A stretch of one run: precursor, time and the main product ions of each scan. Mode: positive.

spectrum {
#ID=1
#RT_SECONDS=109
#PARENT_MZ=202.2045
m/z (Th)	Abundance
116.053	3.9
141.116	3.4
150.089	20.5
158.896	16.5
162.052	100.0
177.004	4.2
185.005	16.1
}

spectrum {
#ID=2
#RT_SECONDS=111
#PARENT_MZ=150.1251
m/z (Th)	Abundance
129.918	27.0
130.983	100.0
}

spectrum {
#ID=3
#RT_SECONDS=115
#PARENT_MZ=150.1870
m/z (Th)	Abundance
120.074	3.7
130.022	100.0
131.074	8.1
131.977	3.1
}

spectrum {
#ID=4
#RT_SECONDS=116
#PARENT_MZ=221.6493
m/z (Th)	Abundance
111.078	14.8
113.084	40.3
120.046	18.9
132.959	29.3
174.960	14.8
176.022	49.1
176.926	8.8
178.048	6.1
178.864	5.7
180.960	11.0
181.182	20.1
190.023	8.6
190.992	60.3
203.065	100.0
203.958	6.2
217.802	9.4
218.772	35.9
}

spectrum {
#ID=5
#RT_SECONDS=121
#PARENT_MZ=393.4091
m/z (Th)	Abundance
148.974	8.5
171.040	8.8
199.110	14.0
215.897	8.9
223.080	20.2
236.042	38.1
251.154	15.4
259.135	16.2
267.068	18.2
268.157	100.0
269.170	37.7
297.206	10.8
330.406	9.2
333.030	9.4
335.340	22.4
359.105	8.9
365.143	9.3
373.812	15.0
375.086	13.8
375.368	8.6
376.245	12.4
380.712	9.8
}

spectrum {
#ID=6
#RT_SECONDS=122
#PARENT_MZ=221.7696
m/z (Th)	Abundance
109.147	20.6
111.097	48.0
112.052	11.0
118.993	38.9
137.115	33.2
146.146	19.0
151.990	50.4
161.146	32.7
169.897	25.2
177.084	71.2
178.086	100.0
180.998	35.1
190.930	71.2
192.079	36.5
193.038	41.4
199.835	20.8
201.941	74.9
202.804	41.9
203.107	33.5
203.866	74.2
204.139	9.5
}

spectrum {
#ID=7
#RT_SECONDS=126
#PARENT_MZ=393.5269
m/z (Th)	Abundance
149.951	12.2
173.120	10.8
227.184	16.4
251.164	13.1
252.224	9.9
258.919	17.2
267.098	24.3
268.137	100.0
269.149	37.6
279.076	10.6
283.240	10.9
294.998	9.0
335.203	10.7
339.134	9.2
363.028	8.7
370.311	8.7
371.128	10.3
373.922	8.8
375.047	12.8
375.366	20.5
376.345	15.0
377.099	13.4
}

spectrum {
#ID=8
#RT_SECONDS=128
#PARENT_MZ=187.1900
m/z (Th)	Abundance
107.109	38.1
114.991	10.6
120.865	9.2
125.137	5.5
126.928	15.3
144.099	16.9
149.146	4.5
158.938	30.8
163.865	7.9
167.042	100.0
}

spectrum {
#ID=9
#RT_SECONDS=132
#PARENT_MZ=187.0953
m/z (Th)	Abundance
111.053	31.6
114.991	13.6
125.146	12.5
126.964	10.2
149.101	56.9
155.062	15.1
157.835	32.8
160.927	9.5
162.008	66.3
167.023	100.0
168.116	32.9
}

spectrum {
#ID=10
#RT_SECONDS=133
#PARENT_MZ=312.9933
m/z (Th)	Abundance
113.119	26.5
139.162	23.5
170.058	28.6
177.145	51.0
200.939	33.4
210.959	33.3
219.173	27.1
236.210	32.3
239.050	38.3
250.999	24.5
254.173	28.9
266.073	44.2
271.027	25.4
276.764	42.4
277.081	55.0
285.990	45.5
293.019	100.0
294.049	51.8
295.047	77.0
295.223	80.1
296.026	25.3
299.031	27.5
}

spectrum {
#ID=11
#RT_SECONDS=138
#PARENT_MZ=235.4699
m/z (Th)	Abundance
119.112	10.9
131.072	20.1
133.005	9.9
147.063	49.6
149.174	11.2
151.021	17.3
157.056	31.2
159.099	100.0
161.080	7.8
165.174	12.0
167.177	7.6
174.057	7.5
175.091	40.3
176.109	25.1
179.054	8.7
185.137	32.6
189.121	71.3
191.115	87.0
193.038	34.7
203.062	41.4
207.103	24.7
217.057	17.3
}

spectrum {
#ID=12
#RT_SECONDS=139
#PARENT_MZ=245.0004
m/z (Th)	Abundance
120.058	100.0
150.959	14.1
157.990	13.4
166.959	11.2
169.209	13.2
171.053	11.5
175.053	12.6
187.024	15.9
187.217	14.9
200.034	24.2
201.011	21.7
203.969	17.8
209.104	29.6
215.021	45.6
215.260	15.0
216.140	17.8
217.107	65.5
221.866	26.3
225.166	56.7
225.979	19.2
227.004	31.3
236.084	40.4
}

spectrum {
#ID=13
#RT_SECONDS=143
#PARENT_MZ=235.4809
m/z (Th)	Abundance
109.084	9.2
119.104	17.8
131.104	30.4
144.055	9.3
147.083	15.0
150.976	9.8
157.035	25.6
159.098	49.2
160.968	9.4
175.131	54.9
176.065	26.1
177.086	17.5
185.070	29.1
187.095	7.0
188.028	11.8
189.139	100.0
191.076	70.8
193.061	21.4
201.931	6.4
203.115	56.7
207.030	36.2
217.012	11.4
}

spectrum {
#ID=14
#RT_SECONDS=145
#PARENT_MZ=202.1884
m/z (Th)	Abundance
139.021	11.0
141.114	32.7
144.991	16.3
154.928	21.2
158.899	99.6
159.874	94.9
162.040	100.0
178.946	70.5
182.810	11.5
183.024	64.6
183.897	15.6
}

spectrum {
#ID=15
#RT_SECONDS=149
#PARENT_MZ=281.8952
m/z (Th)	Abundance
123.158	17.8
149.042	33.3
154.003	19.4
163.137	32.0
177.033	32.7
179.077	17.0
180.044	43.7
181.018	25.7
191.112	22.1
208.116	35.4
212.117	31.4
226.968	20.3
235.067	29.3
245.149	21.0
246.230	21.4
247.209	100.0
253.940	24.9
262.013	22.4
263.189	64.5
265.050	28.9
265.270	73.2
266.928	17.6
}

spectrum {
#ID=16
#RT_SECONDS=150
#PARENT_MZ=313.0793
m/z (Th)	Abundance
124.142	17.6
137.147	23.7
145.107	23.4
149.053	29.3
173.176	24.0
199.834	21.3
221.055	24.9
225.156	19.3
240.999	22.6
250.959	17.8
253.044	20.6
256.064	21.4
257.100	63.7
257.240	21.2
264.993	30.6
275.230	24.1
282.928	32.2
293.051	100.0
294.043	42.4
295.019	47.5
295.267	29.9
296.246	29.7
}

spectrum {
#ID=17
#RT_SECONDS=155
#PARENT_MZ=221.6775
m/z (Th)	Abundance
101.022	37.0
109.083	21.1
111.017	90.2
123.167	5.5
137.143	7.9
139.990	53.4
142.110	100.0
146.928	37.2
156.054	42.0
162.154	44.0
175.182	84.4
177.052	18.4
181.051	23.4
189.074	5.2
189.990	91.6
201.893	99.2
202.246	48.4
203.058	74.4
203.854	4.4
}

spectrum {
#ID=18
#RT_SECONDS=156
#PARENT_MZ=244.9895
m/z (Th)	Abundance
120.865	20.4
123.022	16.2
133.121	41.5
133.928	20.7
146.147	15.6
159.897	23.9
171.897	17.0
182.959	28.3
187.085	51.6
187.230	23.8
188.208	27.6
199.028	57.8
201.074	54.8
201.959	32.8
204.999	14.1
209.182	69.1
215.071	86.6
217.034	100.0
224.959	35.9
226.852	21.4
227.076	50.0
227.973	36.8
}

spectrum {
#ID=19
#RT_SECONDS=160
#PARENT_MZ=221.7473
m/z (Th)	Abundance
111.958	11.6
113.053	63.0
125.145	16.8
135.053	31.0
143.017	5.6
146.990	36.7
151.021	26.2
162.897	58.2
174.960	76.5
177.021	12.9
181.147	48.7
190.958	9.8
202.053	26.7
203.077	100.0
206.085	55.4
}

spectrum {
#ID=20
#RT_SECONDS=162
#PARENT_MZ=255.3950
m/z (Th)	Abundance
130.981	3.4
166.934	3.3
168.101	13.8
182.100	11.5
184.065	4.7
185.148	4.9
197.130	5.4
212.138	3.7
213.061	15.6
213.911	3.4
219.149	7.1
222.086	6.3
235.098	6.4
237.077	100.0
238.059	4.9
239.073	3.8
}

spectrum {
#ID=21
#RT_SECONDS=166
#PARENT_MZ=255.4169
m/z (Th)	Abundance
148.947	3.3
149.167	3.4
168.029	11.6
177.093	4.5
182.065	15.4
184.030	4.6
186.073	5.0
198.023	4.6
199.205	6.3
212.963	10.8
213.195	6.8
219.232	5.7
222.070	9.1
235.009	4.0
236.154	7.8
237.102	100.0
238.090	15.4
238.995	3.3
}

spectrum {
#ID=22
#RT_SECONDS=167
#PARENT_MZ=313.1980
m/z (Th)	Abundance
113.153	45.2
123.043	55.7
133.023	38.2
135.106	40.5
151.139	38.5
177.026	72.6
194.996	44.6
213.084	33.2
237.022	36.5
243.833	38.7
253.081	35.2
255.994	100.0
256.996	40.0
266.044	37.3
266.897	43.5
282.128	37.6
283.887	40.8
285.076	68.8
287.835	32.0
293.230	68.6
293.897	35.6
295.261	69.0
}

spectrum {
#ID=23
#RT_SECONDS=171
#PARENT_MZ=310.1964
m/z (Th)	Abundance
138.084	5.1
177.072	13.3
195.028	4.8
195.189	4.5
196.020	9.0
201.023	7.0
205.038	6.8
225.058	4.4
233.990	11.6
248.022	4.8
253.064	4.2
262.018	100.0
263.064	7.0
275.215	4.1
280.026	20.2
281.349	4.0
287.875	10.2
289.884	10.5
291.113	9.9
292.015	9.6
292.921	4.6
293.127	4.7
}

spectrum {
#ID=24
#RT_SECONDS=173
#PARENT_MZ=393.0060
m/z (Th)	Abundance
149.050	44.8
157.104	19.8
167.025	23.0
199.046	12.8
208.053	12.5
213.147	11.4
225.176	8.9
233.928	15.4
259.100	11.9
267.183	40.9
268.180	100.0
269.140	24.9
289.136	9.3
333.073	12.0
347.108	8.6
365.971	9.1
373.140	26.0
373.986	8.8
375.035	24.9
376.178	9.2
377.256	9.7
379.313	11.1
}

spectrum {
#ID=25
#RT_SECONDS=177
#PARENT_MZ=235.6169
m/z (Th)	Abundance
113.130	11.1
117.093	15.0
119.062	15.1
131.083	33.9
133.079	19.8
147.008	27.3
151.072	16.9
157.065	37.6
159.085	81.3
161.095	45.9
165.048	16.7
175.082	69.1
176.069	25.9
185.129	17.1
189.114	100.0
191.103	96.4
193.122	21.5
203.061	51.5
206.108	18.8
207.077	26.1
216.079	10.8
217.065	28.2
}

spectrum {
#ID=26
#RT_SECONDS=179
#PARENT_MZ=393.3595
m/z (Th)	Abundance
211.172	16.2
259.035	25.7
267.162	32.5
268.179	100.0
269.194	43.8
283.283	11.9
306.241	10.1
332.175	10.1
335.155	10.1
336.291	11.4
339.023	11.3
339.368	10.2
349.082	14.3
350.094	11.2
357.969	11.0
369.211	10.4
374.070	18.3
374.970	11.7
375.238	28.2
376.260	46.0
377.225	11.6
382.161	10.4
}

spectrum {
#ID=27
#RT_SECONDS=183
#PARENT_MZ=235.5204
m/z (Th)	Abundance
119.129	13.5
131.082	17.5
133.113	14.2
147.120	13.5
151.030	18.5
157.080	17.2
159.111	100.0
161.062	18.0
175.093	51.1
176.060	16.9
179.101	32.3
185.046	41.1
185.177	10.8
189.136	78.0
191.081	64.9
192.091	12.1
193.122	26.3
203.041	52.7
207.186	22.3
217.077	42.2
217.990	12.6
224.960	13.1
}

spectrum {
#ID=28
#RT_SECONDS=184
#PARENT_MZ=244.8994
m/z (Th)	Abundance
120.068	47.2
125.111	25.1
135.112	12.0
151.114	11.0
159.020	49.7
163.209	16.1
173.100	16.9
186.216	73.9
186.866	13.1
187.189	21.3
196.992	20.8
201.022	26.5
202.985	18.3
209.005	10.6
215.016	39.4
216.013	21.9
217.130	100.0
224.913	40.2
226.056	35.1
227.111	43.8
228.053	10.2
243.120	14.3
}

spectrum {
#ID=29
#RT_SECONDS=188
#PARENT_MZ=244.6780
m/z (Th)	Abundance
115.116	9.8
120.085	54.0
136.022	19.1
144.009	23.3
149.146	9.8
161.084	16.0
179.147	11.4
183.022	19.5
186.994	31.2
199.014	18.6
203.834	12.8
211.078	19.3
213.054	12.0
215.058	26.4
215.995	22.6
217.026	100.0
220.959	15.9
222.101	19.6
225.174	14.1
226.116	9.2
226.944	25.7
233.772	7.5
}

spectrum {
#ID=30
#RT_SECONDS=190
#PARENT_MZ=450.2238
m/z (Th)	Abundance
251.954	18.0
252.933	12.1
253.995	53.0
254.969	13.4
269.960	22.8
296.903	13.3
305.961	12.3
321.992	13.4
322.940	11.8
339.012	38.5
345.955	11.6
350.873	10.9
362.960	23.0
363.894	100.0
365.930	14.6
372.969	11.5
404.999	14.8
408.031	72.8
408.973	18.1
416.895	18.9
431.122	12.2
433.074	25.1
}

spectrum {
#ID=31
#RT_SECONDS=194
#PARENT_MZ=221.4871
m/z (Th)	Abundance
111.031	44.8
122.076	7.2
123.145	6.9
159.116	18.9
161.099	100.0
169.085	11.5
175.147	26.4
176.115	20.8
177.149	21.6
185.864	9.4
193.021	31.6
197.867	25.1
200.991	13.9
201.852	31.3
202.124	9.2
203.209	17.7
203.938	11.1
205.114	11.3
}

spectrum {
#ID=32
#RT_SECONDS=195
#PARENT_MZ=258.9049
m/z (Th)	Abundance
114.016	18.0
137.084	29.2
145.184	22.1
161.104	27.4
166.896	20.8
183.147	17.8
186.991	98.6
187.132	37.3
193.053	16.2
201.035	15.1
215.194	31.5
220.870	15.8
229.146	14.6
231.107	36.2
235.986	15.1
238.970	39.3
239.207	45.2
240.183	42.4
241.028	100.0
247.991	22.1
248.888	18.2
256.988	14.9
}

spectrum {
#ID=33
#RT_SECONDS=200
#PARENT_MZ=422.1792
m/z (Th)	Abundance
236.987	9.0
259.067	18.0
261.081	14.2
323.997	100.0
325.041	12.7
360.979	12.0
363.027	9.6
365.087	13.5
375.086	8.3
376.135	16.0
377.044	8.7
378.162	9.6
386.037	36.9
387.010	9.9
393.069	11.2
394.126	10.5
398.935	20.4
399.457	9.2
403.117	12.7
404.061	56.9
405.096	10.7
406.021	10.8
}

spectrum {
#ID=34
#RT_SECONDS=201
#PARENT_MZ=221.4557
m/z (Th)	Abundance
102.017	31.8
107.016	9.4
109.111	7.0
111.043	89.7
119.146	14.7
147.178	34.7
149.083	22.5
150.052	12.3
154.957	8.5
161.080	25.1
165.112	22.5
174.084	18.7
175.022	24.4
179.178	31.8
191.146	19.7
192.145	9.6
201.153	82.9
202.110	4.9
203.010	100.0
203.218	28.8
218.022	24.7
}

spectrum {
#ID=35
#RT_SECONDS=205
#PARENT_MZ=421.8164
m/z (Th)	Abundance
236.113	52.2
259.012	85.1
259.992	35.6
294.944	39.3
329.995	46.0
331.077	40.9
357.093	37.2
359.999	47.1
361.010	60.9
368.429	31.5
374.119	69.9
375.874	47.5
377.115	30.5
386.915	31.0
389.141	49.6
392.044	100.0
393.113	40.0
402.076	35.5
402.943	29.6
403.261	44.4
404.022	60.3
405.087	99.6
}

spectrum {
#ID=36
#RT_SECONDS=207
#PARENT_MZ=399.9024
m/z (Th)	Abundance
147.040	3.8
307.037	5.3
314.946	3.7
326.054	6.1
338.142	3.1
354.085	7.9
355.905	3.0
370.081	29.3
371.047	7.0
372.086	100.0
373.051	28.4
379.987	3.8
380.240	3.1
381.134	4.7
382.016	6.5
383.137	4.7
}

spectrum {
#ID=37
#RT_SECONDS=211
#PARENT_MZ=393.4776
m/z (Th)	Abundance
167.010	10.7
218.096	15.3
251.079	26.0
259.039	12.4
267.138	29.2
268.162	100.0
269.093	32.8
291.225	11.2
293.139	21.3
309.169	15.6
312.042	20.9
312.984	12.2
335.007	11.4
335.267	33.6
346.941	10.4
349.301	10.4
351.821	13.1
360.180	14.6
364.025	11.1
365.029	10.3
374.047	19.8
377.216	27.7
}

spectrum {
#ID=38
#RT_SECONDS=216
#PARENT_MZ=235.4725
m/z (Th)	Abundance
129.141	6.7
131.032	10.6
133.113	8.9
134.147	8.2
147.100	47.4
151.058	34.9
157.083	31.3
159.113	100.0
161.026	23.5
165.013	13.0
167.027	7.4
175.096	73.5
176.131	41.2
179.052	24.6
185.056	42.3
189.026	86.2
191.073	63.1
193.092	18.9
203.066	53.0
207.097	45.2
216.030	8.8
217.039	36.7
}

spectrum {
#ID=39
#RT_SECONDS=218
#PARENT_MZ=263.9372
m/z (Th)	Abundance
133.145	11.9
135.157	17.5
141.959	18.8
157.945	50.1
166.015	56.6
175.923	12.0
180.071	14.3
189.107	10.7
189.976	28.1
203.862	29.3
217.886	22.3
221.945	18.4
229.186	10.1
233.936	100.0
234.945	46.6
235.198	10.3
235.967	21.1
237.168	10.2
245.089	60.9
246.015	59.0
246.960	21.3
257.303	15.0
}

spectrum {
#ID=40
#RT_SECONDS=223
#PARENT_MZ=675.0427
m/z (Th)	Abundance
331.005	5.2
557.981	11.1
563.997	14.7
564.987	5.3
584.001	6.1
586.989	18.2
602.016	11.3
602.997	75.0
603.996	24.1
604.975	4.9
609.990	8.6
620.051	15.9
621.002	12.6
636.995	6.0
638.008	78.2
639.012	75.2
640.001	20.4
640.988	11.2
656.014	100.0
656.994	36.3
657.980	8.6
659.016	9.6
}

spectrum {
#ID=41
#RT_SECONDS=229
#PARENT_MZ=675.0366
m/z (Th)	Abundance
522.931	13.9
563.952	34.9
584.914	15.4
587.951	13.3
602.941	57.6
604.022	30.7
609.981	13.8
611.005	28.4
612.014	13.6
615.294	20.3
621.031	12.9
628.894	18.2
637.023	20.5
638.057	95.0
638.983	95.8
640.028	19.9
641.068	13.5
656.024	100.0
656.980	56.1
657.233	15.1
657.983	35.2
659.013	17.9
}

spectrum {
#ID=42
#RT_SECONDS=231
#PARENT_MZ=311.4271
m/z (Th)	Abundance
117.093	7.9
145.050	72.1
167.005	6.5
175.053	4.9
176.037	3.8
176.996	100.0
188.004	55.7
257.044	3.4
275.067	80.6
275.997	15.0
292.160	5.4
293.051	63.1
293.949	11.9
295.021	6.3
}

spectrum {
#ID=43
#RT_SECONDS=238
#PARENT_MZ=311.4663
m/z (Th)	Abundance
145.029	41.5
166.988	17.3
176.145	9.6
177.007	38.9
188.008	10.9
188.918	12.3
207.995	14.1
209.129	12.6
221.010	8.0
235.002	9.8
239.103	17.1
247.282	8.6
250.101	11.2
252.012	7.9
255.931	9.8
257.072	13.0
265.135	12.4
275.075	100.0
275.946	11.1
293.078	73.4
294.069	45.4
296.116	8.4
}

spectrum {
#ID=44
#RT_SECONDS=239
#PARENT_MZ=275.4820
m/z (Th)	Abundance
137.991	38.4
139.129	33.6
148.991	23.3
174.178	27.6
182.044	84.4
199.990	27.0
200.196	31.7
202.991	26.1
205.053	36.4
212.061	27.3
229.069	100.0
233.134	37.0
233.962	31.2
242.989	55.1
243.211	23.8
244.004	29.4
247.030	37.1
256.034	29.1
256.819	46.7
257.065	39.1
258.118	23.0
273.274	33.6
}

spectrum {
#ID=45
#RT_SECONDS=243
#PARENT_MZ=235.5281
m/z (Th)	Abundance
105.022	8.1
118.992	15.7
131.080	10.8
135.028	8.8
141.982	9.4
144.054	16.8
147.139	25.4
149.091	11.5
157.063	34.8
159.114	69.9
161.067	17.4
175.095	50.7
176.086	25.4
179.029	23.3
185.091	47.7
189.079	100.0
191.101	68.5
193.039	14.5
203.002	18.0
207.058	15.1
217.088	43.2
219.021	19.8
}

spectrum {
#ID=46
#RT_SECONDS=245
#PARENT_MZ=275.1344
m/z (Th)	Abundance
141.072	14.7
144.017	57.1
152.169	15.8
167.051	14.4
182.963	21.7
187.093	14.4
190.057	15.5
201.110	13.9
215.044	42.6
225.084	18.2
229.137	50.8
244.999	35.2
247.028	30.1
248.033	34.5
251.932	22.5
252.864	20.7
254.255	13.9
254.997	17.1
256.021	100.0
257.097	51.3
257.897	18.6
258.121	21.8
}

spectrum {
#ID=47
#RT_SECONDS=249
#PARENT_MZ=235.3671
m/z (Th)	Abundance
119.022	12.9
131.078	40.5
135.063	10.6
139.017	21.9
145.115	14.9
147.079	36.1
151.049	16.2
157.113	54.0
159.098	86.2
161.047	21.4
165.047	29.4
174.124	14.6
175.109	82.1
176.122	39.5
185.034	55.8
189.066	63.3
191.104	100.0
193.101	16.5
202.152	21.1
203.045	73.3
207.052	22.3
217.151	31.4
}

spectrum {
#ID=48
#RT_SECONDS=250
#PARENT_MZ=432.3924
m/z (Th)	Abundance
195.022	4.8
220.989	5.5
234.053	3.8
327.227	8.6
334.186	4.2
357.134	4.4
386.143	4.1
389.920	3.6
392.815	4.8
396.150	8.1
397.011	9.7
397.189	5.4
399.059	5.4
403.113	18.3
404.159	6.2
412.717	5.8
413.022	14.2
413.488	3.7
414.267	32.8
415.174	100.0
416.246	22.0
422.024	6.0
}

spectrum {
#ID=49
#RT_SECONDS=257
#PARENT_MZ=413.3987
m/z (Th)	Abundance
223.047	4.7
275.128	4.3
315.186	3.6
333.141	10.4
359.113	13.3
360.130	3.2
377.115	42.4
378.164	6.9
395.106	100.0
396.105	20.9
}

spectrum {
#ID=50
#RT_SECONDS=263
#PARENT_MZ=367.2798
m/z (Th)	Abundance
155.044	3.7
171.118	4.5
179.040	45.7
239.103	5.9
247.071	11.9
265.078	5.5
279.049	25.1
280.077	4.4
287.116	5.1
289.085	4.6
305.063	20.1
306.087	3.1
307.048	11.4
323.090	7.2
325.053	24.9
326.058	5.4
331.029	18.8
332.115	5.0
349.051	100.0
350.080	18.4
}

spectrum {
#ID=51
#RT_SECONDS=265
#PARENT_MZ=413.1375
m/z (Th)	Abundance
199.044	3.5
223.117	5.0
233.076	3.6
239.163	3.5
257.146	3.7
275.171	3.4
315.115	5.0
333.144	10.9
351.152	4.7
359.114	17.1
377.104	53.8
378.141	11.8
393.103	7.5
394.109	5.6
395.078	100.0
396.091	14.2
}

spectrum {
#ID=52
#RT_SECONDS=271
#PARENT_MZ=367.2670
m/z (Th)	Abundance
178.967	37.9
179.098	11.5
202.991	14.1
225.018	11.5
235.035	15.5
238.148	33.3
239.045	11.9
268.958	17.3
269.928	12.2
279.027	12.5
305.067	31.0
306.064	12.1
307.062	29.2
320.051	13.5
320.883	13.5
325.139	14.9
331.111	22.5
346.709	18.5
348.057	39.9
349.071	100.0
350.022	88.4
353.367	20.9
}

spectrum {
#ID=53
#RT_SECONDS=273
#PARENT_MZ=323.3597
m/z (Th)	Abundance
133.049	10.1
151.080	21.6
155.022	19.7
167.003	75.2
179.056	20.4
179.989	10.6
193.022	21.9
193.180	13.0
213.053	12.2
219.069	21.2
221.063	20.9
235.149	10.2
259.031	55.7
262.946	13.2
277.977	11.7
278.977	11.4
281.082	22.6
286.998	37.1
295.166	16.2
304.052	20.8
305.035	100.0
306.119	29.8
}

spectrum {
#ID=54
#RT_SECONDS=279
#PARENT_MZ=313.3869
m/z (Th)	Abundance
223.027	3.5
251.036	24.1
252.038	5.1
268.017	9.0
284.111	9.2
285.061	100.0
286.062	16.8
296.020	5.3
}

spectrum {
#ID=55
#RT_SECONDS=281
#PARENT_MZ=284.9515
m/z (Th)	Abundance
133.035	8.4
171.015	8.7
185.091	8.8
200.004	11.1
223.034	79.6
225.093	8.4
226.136	10.6
227.009	23.4
237.076	51.9
239.142	11.0
239.993	16.2
250.064	13.7
251.027	100.0
252.025	14.4
256.095	9.9
257.133	8.2
264.785	8.6
265.047	32.5
265.292	8.4
266.042	28.8
267.033	33.7
268.084	61.0
}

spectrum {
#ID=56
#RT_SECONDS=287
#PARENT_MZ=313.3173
m/z (Th)	Abundance
156.055	22.1
171.147	13.2
195.152	17.6
211.102	14.7
219.016	11.5
225.127	12.1
235.068	12.2
251.048	54.5
251.974	25.8
254.081	16.4
255.129	19.7
256.045	23.1
267.106	12.0
268.050	14.0
269.067	38.4
277.006	12.4
280.039	12.1
284.012	14.2
285.079	100.0
294.088	30.8
295.031	44.3
296.013	34.0
}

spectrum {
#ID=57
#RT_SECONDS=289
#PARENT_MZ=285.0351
m/z (Th)	Abundance
132.161	14.6
139.099	21.4
149.084	17.2
177.003	14.3
199.064	15.5
209.930	16.9
223.116	34.3
227.045	18.9
237.170	14.0
239.056	23.3
240.082	14.4
247.136	26.9
248.187	24.7
249.130	20.7
253.047	13.8
256.015	19.6
265.091	100.0
266.113	55.9
266.325	18.0
267.039	34.6
267.981	27.4
274.709	29.4
}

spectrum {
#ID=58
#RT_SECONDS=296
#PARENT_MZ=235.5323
m/z (Th)	Abundance
131.060	27.0
133.064	34.7
147.096	78.5
151.129	22.1
157.123	60.2
159.092	100.0
161.030	21.3
165.076	14.7
175.067	80.0
176.077	58.7
176.987	41.6
179.216	22.7
185.035	42.4
189.109	99.1
189.929	13.6
191.128	50.5
193.070	38.7
202.961	47.8
203.134	30.3
205.060	14.1
207.128	39.7
217.074	64.7
}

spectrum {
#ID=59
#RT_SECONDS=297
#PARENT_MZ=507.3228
m/z (Th)	Abundance
253.131	30.3
254.126	39.9
313.151	14.0
378.120	15.2
395.089	23.2
396.013	13.0
422.161	14.9
423.066	21.2
459.914	12.7
461.873	14.6
462.194	15.2
463.198	29.7
470.069	13.2
470.981	15.0
476.035	15.7
480.046	46.8
480.372	12.5
480.994	28.7
488.118	33.2
489.152	100.0
490.134	64.3
491.165	30.4
}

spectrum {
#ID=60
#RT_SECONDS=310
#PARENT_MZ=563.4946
m/z (Th)	Abundance
235.997	3.6
243.032	5.0
244.990	62.8
293.061	100.0
294.047	15.6
343.022	21.4
448.965	3.8
530.066	3.3
544.056	7.7
545.106	7.9
546.051	9.4
547.228	4.1
552.991	3.2
}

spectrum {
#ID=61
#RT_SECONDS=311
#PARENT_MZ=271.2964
m/z (Th)	Abundance
141.012	24.6
147.081	7.4
165.086	7.0
175.153	7.0
177.053	4.4
179.121	4.3
181.130	14.6
194.050	4.4
207.060	43.2
209.081	36.7
210.005	5.8
214.012	87.2
215.030	49.4
219.126	17.1
224.091	4.3
225.085	26.0
226.093	6.1
233.042	38.3
235.074	4.2
251.034	100.0
252.061	26.9
253.061	5.5
}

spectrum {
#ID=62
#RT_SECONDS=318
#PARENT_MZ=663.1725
m/z (Th)	Abundance
293.075	12.7
343.024	100.0
344.038	14.7
495.237	5.2
551.295	12.6
552.338	3.1
598.117	8.1
599.108	10.1
600.066	5.7
607.284	11.3
608.254	4.3
627.009	3.4
628.017	3.9
643.114	4.7
643.915	3.6
}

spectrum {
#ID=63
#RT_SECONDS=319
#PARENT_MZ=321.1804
m/z (Th)	Abundance
123.112	20.0
150.995	13.6
199.164	8.3
206.966	19.4
217.130	5.8
227.051	6.2
242.985	12.2
244.029	8.6
251.047	12.3
257.131	7.6
271.024	79.8
272.051	10.2
275.036	58.4
276.095	6.9
283.192	16.5
289.010	100.0
290.015	15.9
291.081	6.4
301.142	71.7
302.172	15.0
303.035	73.6
304.024	17.5
}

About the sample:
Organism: Fungi
Mass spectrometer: amaZon X
Preparation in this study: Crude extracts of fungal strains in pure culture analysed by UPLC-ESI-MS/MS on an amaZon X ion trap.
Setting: root endosphere isolate
Material: crude extract of pure fungal culture
Method: UPLC-ESI-MS/MS, amaZon X
Study: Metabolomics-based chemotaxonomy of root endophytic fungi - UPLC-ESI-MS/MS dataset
